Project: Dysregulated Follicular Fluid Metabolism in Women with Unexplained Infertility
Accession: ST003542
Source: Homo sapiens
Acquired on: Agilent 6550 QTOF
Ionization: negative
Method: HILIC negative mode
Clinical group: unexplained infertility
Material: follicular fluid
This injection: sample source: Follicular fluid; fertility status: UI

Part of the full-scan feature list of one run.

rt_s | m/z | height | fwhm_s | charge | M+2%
12 | 161.8462 | 1.7e3 | 32 | - | -
38 | 138.9188 | 3.2e3 | 4 | - | -
38 | 140.9173 | 2.7e3 | 4 | - | -
40 | 158.9781 | 2.4e4 | 12 | - | -
40 | 102.9561 | 2.0e4 | 11 | - | -
40 | 174.9554 | 1.9e4 | 12 | - | -
40 | 136.8625 | 8.6e3 | 20 | - | -
40 | 114.9885 | 5.3e3 | 17 | - | -
40 | 103.9193 | 4.7e3 | 17 | - | -
40 | 170.9428 | 4.2e3 | 12 | - | -
40 | 160.9755 | 3.6e3 | 20 | - | -
40 | 130.9664 | 2.5e3 | 17 | - | -
40 | 146.9609 | 1.2e3 | 11 | - | -
45 | 248.9610 | 2.6e5 | 13 | - | -
45 | 112.9854 | 1.9e5 | 13 | - | -
45 | 180.9729 | 5.9e4 | 13 | - | -
45 | 318.9521 | 4.8e3 | 21 | - | -
49 | 154.0617 | 2.4e4 | 13 | - | -
57 | 237.0921 | 4.6e6 | 16 | 1 | 4
57 | 295.0506 | 1.8e5 | 15 | 1 | 32
57 | 555.1312 | 3.1e4 | 11 | 1 | 48
57 | 513.1465 | 2.5e4 | 11 | - | -
57 | 207.0793 | 2.3e3 | 24 | - | -
57 | 216.0974 | 1.9e3 | 16 | - | -
61 | 130.0866 | 2.1e4 | 12 | - | -
61 | 131.0827 | 1.9e4 | 12 | - | -
61 | 116.0710 | 1.5e4 | 12 | - | -
61 | 463.1012 | 1.3e4 | 12 | - | -
61 | 613.0890 | 7.4e3 | 15 | 1 | 70
61 | 311.0208 | 3.1e3 | 15 | - | -
64 | 145.0619 | 2.5e5 | 17 | 1 | -
64 | 127.0509 | 3.2e4 | 17 | - | -
64 | 164.0712 | 2.3e4 | 13 | - | -
64 | 203.0199 | 1.7e4 | 17 | - | -
64 | 180.0659 | 1.7e4 | 13 | 1 | -
64 | 128.0354 | 1.3e4 | 17 | - | -
64 | 179.0554 | 1.2e4 | 13 | - | -
64 | 377.0853 | 1.1e4 | 13 | - | -
64 | 118.0499 | 9.2e3 | 17 | - | -
64 | 353.0085 | 6.4e3 | 24 | - | -
64 | 422.0556 | 4.7e3 | 13 | - | -
64 | 355.0052 | 4.1e3 | 24 | - | -
64 | 101.0241 | 3.9e3 | 13 | - | -
64 | 225.0609 | 3.9e3 | 20 | - | -
64 | 379.0814 | 3.8e3 | 16 | - | -
64 | 278.1239 | 3.4e3 | 13 | - | -
64 | 109.0398 | 3.2e3 | 17 | - | -
64 | 161.0456 | 2.8e3 | 16 | - | -
64 | 341.1076 | 2.7e3 | 13 | - | -
64 | 248.0530 | 2.5e3 | 13 | - | -
64 | 176.0092 | 2.4e3 | 17 | - | -
64 | 412.9644 | 2.2e3 | 21 | - | -
64 | 424.0522 | 2.2e3 | 23 | - | -
64 | 410.9658 | 1.8e3 | 20 | - | -
64 | 115.0385 | 1.2e3 | 23 | - | -
64 | 264.9914 | 1.1e3 | 22 | - | -
69 | 215.0327 | 1.6e5 | 16 | 1 | 32
69 | 124.0070 | 1.1e5 | 13 | - | -
69 | 132.8672 | 1.9e4 | 16 | - | -
69 | 134.8649 | 1.8e4 | 16 | - | -
69 | 243.0620 | 1.8e4 | 16 | - | -
69 | 307.1130 | 1.3e4 | 20 | 1 | -
69 | 303.9195 | 9.4e3 | 13 | - | -
69 | 242.0797 | 8.2e3 | 22 | - | -
69 | 113.0249 | 7.1e3 | 16 | - | -
69 | 181.9655 | 6.0e3 | 16 | - | -
69 | 136.8621 | 5.8e3 | 16 | - | -
69 | 305.9176 | 5.0e3 | 13 | - | -
69 | 126.0032 | 4.8e3 | 13 | - | -
69 | 226.9963 | 4.5e3 | 13 | - | -
69 | 119.0353 | 3.8e3 | 16 | - | -
69 | 267.9433 | 1.8e3 | 13 | - | -
69 | 143.0340 | 1.8e3 | 16 | - | -
69 | 209.0655 | 1.6e3 | 16 | - | -
69 | 218.9859 | 1.5e3 | 16 | - | -
69 | 312.8814 | 1.3e3 | 24 | - | -
74 | 170.8324 | 8.7e3 | 16 | - | -
74 | 172.8301 | 6.4e3 | 16 | - | -
74 | 168.8358 | 4.9e3 | 20 | - | -
74 | 174.8278 | 3.3e3 | 24 | - | -
74 | 183.9625 | 2.5e3 | 16 | - | -
74 | 261.0396 | 2.3e3 | 15 | - | -
74 | 346.9914 | 1.3e3 | 22 | - | -
78 | 203.0815 | 7.8e3 | 14 | 1 | -
78 | 122.8936 | 3.5e3 | 50 | - | -
78 | 157.8624 | 2.7e3 | 46 | - | -
78 | 184.8764 | 2.5e3 | 35 | - | -
78 | 179.8409 | 2.1e3 | 35 | - | -
78 | 265.8497 | 2.1e3 | 21 | - | -
78 | 187.8724 | 2.1e3 | 15 | - | -
78 | 166.9239 | 1.7e3 | 73 | - | -
78 | 365.1363 | 1.4e3 | 15 | - | -
81 | 154.8989 | 4.6e3 | 138 | - | -
81 | 164.9266 | 4.3e3 | 52 | - | -
81 | 207.8362 | 4.0e3 | 40 | - | -
81 | 185.8751 | 2.4e3 | 20 | - | -
81 | 141.8899 | 1.5e3 | 112 | - | -
81 | 209.8334 | 1.4e3 | 41 | - | -
81 | 124.8909 | 1.2e3 | 35 | - | -
83 | 205.8389 | 3.9e3 | 41 | - | -
